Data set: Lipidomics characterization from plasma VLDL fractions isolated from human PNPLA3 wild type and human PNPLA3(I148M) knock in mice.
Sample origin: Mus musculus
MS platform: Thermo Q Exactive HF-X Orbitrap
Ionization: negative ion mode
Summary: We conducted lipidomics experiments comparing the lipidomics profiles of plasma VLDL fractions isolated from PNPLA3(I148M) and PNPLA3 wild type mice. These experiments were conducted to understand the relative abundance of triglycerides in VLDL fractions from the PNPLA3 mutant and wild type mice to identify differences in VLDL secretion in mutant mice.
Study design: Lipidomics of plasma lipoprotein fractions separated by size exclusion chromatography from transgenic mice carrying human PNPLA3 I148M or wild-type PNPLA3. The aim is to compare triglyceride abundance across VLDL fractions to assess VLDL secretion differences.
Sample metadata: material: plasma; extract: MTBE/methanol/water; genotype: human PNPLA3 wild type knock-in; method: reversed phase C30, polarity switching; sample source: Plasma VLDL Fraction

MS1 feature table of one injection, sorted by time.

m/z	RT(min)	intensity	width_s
384.948	13.02	8.2e4	37
339.905	13.05	8.8e4	11
212.965	13.05	4.9e4	8
403.093	13.06	9.4e4	6
634.881	13.11	8.9e4	25
285.909	13.11	6.8e4	15
413.090	13.11	5.8e4	5
396.892	13.14	1.7e5	18
342.053	13.14	5.6e4	7
249.964	13.15	1.3e5	10
287.098	13.15	1.1e5	26
492.856	13.15	1.1e5	19
880.618	13.17	1.4e5	11
588.836	13.17	1.1e5	16
486.952	13.17	1.0e5	16
472.936	13.17	1.0e5	21
470.914	13.17	8.6e4	8
209.154	13.17	8.4e4	18
995.552	13.17	7.7e4	8
542.855	13.17	7.1e4	16
710.653	13.17	6.5e4	8
506.873	13.17	6.5e4	8
787.577	13.18	1.8e5	8
369.103	13.18	1.7e5	17
536.864	13.18	1.6e5	12
267.068	13.18	1.6e5	16
538.927	13.18	1.6e5	24
514.922	13.18	1.2e5	20
534.932	13.18	1.1e5	15
508.894	13.18	1.1e5	19
458.895	13.18	1.1e5	20
242.176	13.18	1.0e5	86
844.949	13.18	9.9e4	15
562.875	13.18	9.8e4	12
576.883	13.18	9.1e4	15
522.911	13.18	8.4e4	13
301.526	13.18	7.4e4	14
560.876	13.20	1.8e5	23
550.880	13.20	1.5e5	13
427.156	13.20	1.4e5	14
224.929	13.20	1.3e5	12
586.838	13.20	1.2e5	13
500.907	13.20	1.2e5	31
466.945	13.20	1.2e5	13
688.959	13.20	1.2e5	18
793.630	13.20	1.1e5	11
456.898	13.20	1.1e5	18
386.130	13.20	1.1e5	15
499.436	13.20	1.1e5	6
652.829	13.20	1.0e5	36
602.854	13.20	1.0e5	14
772.959	13.20	1.0e5	4
640.810	13.20	9.7e4	37
350.868	13.20	9.5e4	4
427.972	13.20	8.3e4	16
527.467	13.20	7.9e4	9
668.842	13.20	6.9e4	11
638.813	13.20	6.5e4	9
948.605	13.20	6.4e4	9
548.948	13.20	6.3e4	14
329.158	13.20	5.8e4	9
244.114	13.21	1.7e5	17
355.087	13.21	1.3e5	20
770.962	13.21	1.2e5	19
287.069	13.21	1.0e5	16
290.119	13.21	1.0e5	19
690.955	13.21	9.2e4	13
230.041	13.21	8.1e4	98
460.892	13.21	7.3e4	7
236.106	13.21	6.3e4	10
341.108	13.21	6.0e4	7
482.958	13.22	1.6e5	10
927.564	13.22	1.3e5	11
443.151	13.22	1.2e5	23
540.924	13.22	1.2e5	13
610.843	13.22	1.0e5	40
455.411	13.22	1.0e5	31
253.145	13.22	9.4e4	18
1069.555	13.22	7.9e4	7
658.820	13.22	6.9e4	20
481.464	13.22	6.3e4	9
484.955	13.24	1.5e5	12
814.601	13.24	1.5e5	18
1001.568	13.24	1.3e5	11
455.152	13.24	9.2e4	27
457.167	13.24	9.1e4	17
385.135	13.24	8.1e4	15
864.589	13.24	7.5e4	9
357.152	13.24	7.5e4	12
216.118	13.24	7.0e4	8
327.093	13.24	5.7e4	7
231.110	13.24	5.5e4	5
554.874	13.25	1.7e5	13
656.823	13.25	1.2e5	32
552.943	13.25	1.1e5	19
550.945	13.25	1.1e5	25
344.091	13.25	9.0e4	16
485.162	13.25	8.4e4	10
411.385	13.25	7.7e4	25
536.929	13.27	1.7e5	17
